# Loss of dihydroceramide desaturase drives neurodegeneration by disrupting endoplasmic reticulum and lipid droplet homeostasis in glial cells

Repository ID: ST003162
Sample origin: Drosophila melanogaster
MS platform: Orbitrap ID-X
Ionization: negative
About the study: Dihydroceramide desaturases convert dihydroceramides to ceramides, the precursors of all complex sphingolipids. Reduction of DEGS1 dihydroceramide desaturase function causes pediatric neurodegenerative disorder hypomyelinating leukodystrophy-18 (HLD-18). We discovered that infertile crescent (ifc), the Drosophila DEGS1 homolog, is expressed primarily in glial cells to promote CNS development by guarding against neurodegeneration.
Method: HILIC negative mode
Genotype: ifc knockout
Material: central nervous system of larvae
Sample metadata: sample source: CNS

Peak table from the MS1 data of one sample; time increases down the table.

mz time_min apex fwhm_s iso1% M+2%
148.052 6.30 4.4e3 38 - -
141.030 6.30 4.3e3 27 - -
158.047 6.30 4.2e3 16 - -
93.035 6.30 4.2e3 35 - -
136.040 6.30 4.1e3 23 - -
239.140 6.30 4.1e3 14 - -
182.036 6.30 4.1e3 9 - -
115.051 6.30 4.0e3 18 - -
133.014 6.30 4.0e3 16 - -
85.528 6.30 4.0e3 7 - -
94.030 6.30 3.9e3 14 - -
517.073 6.30 3.9e3 12 - -
187.097 6.30 3.9e3 12 - -
76.969 6.30 3.8e3 10 - -
129.056 6.30 3.8e3 29 - -
123.901 6.30 3.8e3 14 - -
185.082 6.30 3.8e3 14 - -
100.040 6.30 3.7e3 20 - -
71.012 6.30 3.7e3 7 - -
71.014 6.30 3.4e3 10 - -
164.046 6.30 3.4e3 18 - -
154.942 6.30 3.3e3 12 - -
98.967 6.30 3.3e3 16 - -
151.051 6.30 3.2e3 25 - -
170.036 6.30 3.1e3 16 - -
327.308 6.30 3.1e3 10 - -
294.179 6.30 3.0e3 18 - -
123.020 6.30 3.0e3 23 - -
148.061 6.30 3.0e3 9 - -
167.058 6.30 3.0e3 34 - -
295.807 6.30 2.9e3 10 - -
160.051 6.30 2.8e3 12 - -
157.041 6.30 2.8e3 12 - -
105.046 6.30 2.7e3 27 - -
92.021 6.30 2.7e3 12 - -
137.072 6.30 2.7e3 21 - -
135.056 6.30 2.5e3 25 - -
156.041 6.30 2.5e3 18 - -
85.029 6.30 2.5e3 18 - -
77.014 6.30 2.3e3 12 - -
84.020 6.30 2.3e3 20 - -
134.061 6.30 2.2e3 23 - -
143.071 6.30 2.2e3 61 - -
341.093 6.33 2.1e4 10 - -
76.970 6.33 1.8e4 14 - -
705.207 6.33 1.5e4 7 - -
75.914 6.33 1.1e4 9 - -
483.147 6.33 1.0e4 9 - -
253.218 6.33 9.5e3 14 - -
343.020 6.33 8.9e3 9 - -
112.052 6.33 8.9e3 25 - -
121.029 6.33 8.6e3 31 - -
157.123 6.33 8.2e3 29 - -
591.101 6.33 8.1e3 7 - -
137.036 6.33 7.5e3 12 - -
142.051 6.33 7.5e3 18 - -
173.495 6.33 7.1e3 20 - -
162.982 6.33 6.7e3 12 - -
325.184 6.33 6.3e3 9 - -
92.022 6.33 6.2e3 27 - -
552.197 6.33 6.2e3 9 - -
156.946 6.33 5.6e3 87 - -
441.136 6.33 5.6e3 9 - -
341.081 6.33 5.6e3 9 - -
158.036 6.33 5.5e3 9 - -
144.057 6.33 5.4e3 16 - -
390.102 6.33 5.3e3 9 - -
269.212 6.33 5.3e3 10 - -
134.045 6.33 4.6e3 12 - -
84.009 6.33 4.3e3 12 - -
245.093 6.33 4.2e3 10 - -
124.040 6.33 4.1e3 32 - -
212.835 6.33 4.1e3 12 - -
139.051 6.33 4.1e3 20 - -
110.025 6.33 4.0e3 27 - -
146.025 6.33 3.9e3 18 - -
73.029 6.33 3.6e3 12 - -
144.066 6.33 3.5e3 16 - -
156.057 6.33 3.5e3 12 - -
146.036 6.33 3.4e3 14 - -
103.015 6.33 3.3e3 12 - -
143.108 6.33 3.2e3 23 - -
159.066 6.33 3.2e3 16 - -
69.009 6.33 3.0e3 9 - -
169.052 6.33 3.0e3 14 - -
153.030 6.33 2.9e3 23 - -
196.867 6.33 2.9e3 14 - -
165.067 6.33 2.9e3 18 - -
183.067 6.33 2.8e3 23 - -
145.050 6.33 2.7e3 18 - -
118.030 6.33 2.6e3 27 - -
115.076 6.33 2.6e3 20 - -
243.124 6.33 2.4e3 16 - -
215.056 6.33 2.4e3 18 - -
117.046 6.33 2.3e3 29 - -
122.024 6.33 2.3e3 20 - -
166.041 6.33 2.2e3 14 - -
68.014 6.36 2.1e4 109 - -
147.026 6.36 9.6e3 16 - -
130.931 6.36 7.2e3 16 - -
145.013 6.36 6.9e3 14 - -
102.055 6.36 6.8e3 12 - -
138.031 6.36 6.2e3 23 - -
111.020 6.36 6.0e3 20 - -
105.936 6.36 5.9e3 20 - -
91.040 6.36 5.4e3 14 - -
167.036 6.36 3.8e3 18 - -
135.020 6.36 2.3e3 27 - -
174.986 6.36 2.2e3 14 - -
154.087 6.36 2.2e3 16 - -
221.155 6.36 2.0e3 18 - -
144.030 6.36 2.0e3 18 - -
120.057 6.38 4.0e3 64 - -
131.036 6.38 2.4e3 16 - -
125.024 6.38 2.2e3 9 - -
107.050 6.38 2.2e3 18 - -
92.033 6.38 2.2e3 18 - -
129.030 6.38 2.0e3 25 - -
99.045 6.38 1.9e3 30 - -
168.020 6.38 1.9e3 31 - -
74.024 6.41 1.8e4 14 - -
511.109 6.41 1.7e4 9 14 -
244.059 6.41 8.4e3 16 - -
130.041 6.41 5.7e3 18 - -
171.103 6.41 3.6e3 5 - -
104.034 6.44 2.4e4 9 - -
129.018 6.44 1.3e4 7 - -
103.040 6.44 1.2e4 21 - -
251.004 6.44 1.1e4 11 - -
148.032 6.44 1.1e4 11 - -
323.029 6.44 8.9e3 11 - -
303.053 6.44 8.1e3 5 - -
85.029 6.44 6.7e3 21 - -
300.049 6.44 6.6e3 9 - -
91.040 6.44 3.8e3 7 - -
260.059 6.44 3.3e3 7 - -
124.040 6.44 2.9e3 47 - -
96.969 6.47 1.7e4 11 - -
101.024 6.47 1.5e4 16 - -
114.019 6.47 8.2e3 20 - -
317.028 6.47 8.0e3 7 - -
132.020 6.47 5.2e3 9 - -
328.981 6.47 4.9e3 7 - -
120.056 6.47 3.1e3 7 - -
99.926 6.47 3.0e3 7 - -
176.044 6.47 2.6e3 13 - -
115.040 6.47 2.3e3 7 - -
168.989 6.51 1.3e4 11 15 -
117.019 6.51 4.9e3 22 - -
182.059 6.51 2.8e3 15 - -
132.030 6.51 2.7e3 11 - -
156.041 6.51 2.7e3 9 - -
144.020 6.51 2.7e3 17 - -
246.968 6.51 2.3e3 9 - -
90.971 6.51 2.0e3 17 - -
150.056 6.51 2.0e3 17 - -
116.928 6.54 1.3e4 13 - -
148.040 6.54 6.7e3 17 - -
235.953 6.54 3.0e3 9 - -
139.051 6.54 2.2e3 19 - -
96.960 6.54 2.1e3 19 - -
146.046 6.54 2.0e3 11 - -
94.030 6.54 2.0e3 26 - -
133.014 6.57 1.3e4 9 - -
95.025 6.57 7.1e3 23 - -
229.012 6.57 4.6e3 9 - -
96.009 6.57 4.5e3 28 - -
160.025 6.57 3.6e3 31 - -
155.046 6.57 3.5e3 13 - -
137.035 6.57 3.4e3 11 - -
86.025 6.57 2.7e3 9 - -
100.040 6.57 2.4e3 9 - -
143.036 6.57 2.4e3 19 - -
115.040 6.57 2.4e3 19 - -
194.906 6.60 1.2e4 11 - -
78.958 6.60 1.1e4 8 - -
122.907 6.60 7.4e3 8 - -
312.026 6.60 5.9e3 8 - -
174.946 6.60 5.0e3 11 - -
111.020 6.60 4.8e3 9 - -
111.056 6.60 2.5e3 17 - -
274.105 6.60 2.2e3 8 - -
96.960 6.63 6.3e3 6 - -
140.917 6.63 3.3e3 9 - -
182.997 6.63 1.8e3 9 - -
488.874 6.69 3.7e3 17 - -
96.946 6.69 2.1e3 17 - -
98.974 6.72 1.9e4 17 - -
610.802 6.72 1.7e4 19 8 -
512.825 6.72 1.5e4 19 9 5
194.942 6.72 1.4e4 13 - -
158.923 6.72 7.6e3 9 - -
586.856 6.72 5.0e3 11 - -
174.947 6.72 4.9e3 19 - -
98.973 6.72 4.1e3 15 - -
198.918 6.72 4.0e3 11 - -
308.058 6.72 3.8e3 53 - -
644.909 6.72 3.5e3 21 - -
412.880 6.72 2.6e3 15 - -
164.071 6.72 2.5e3 23 - -
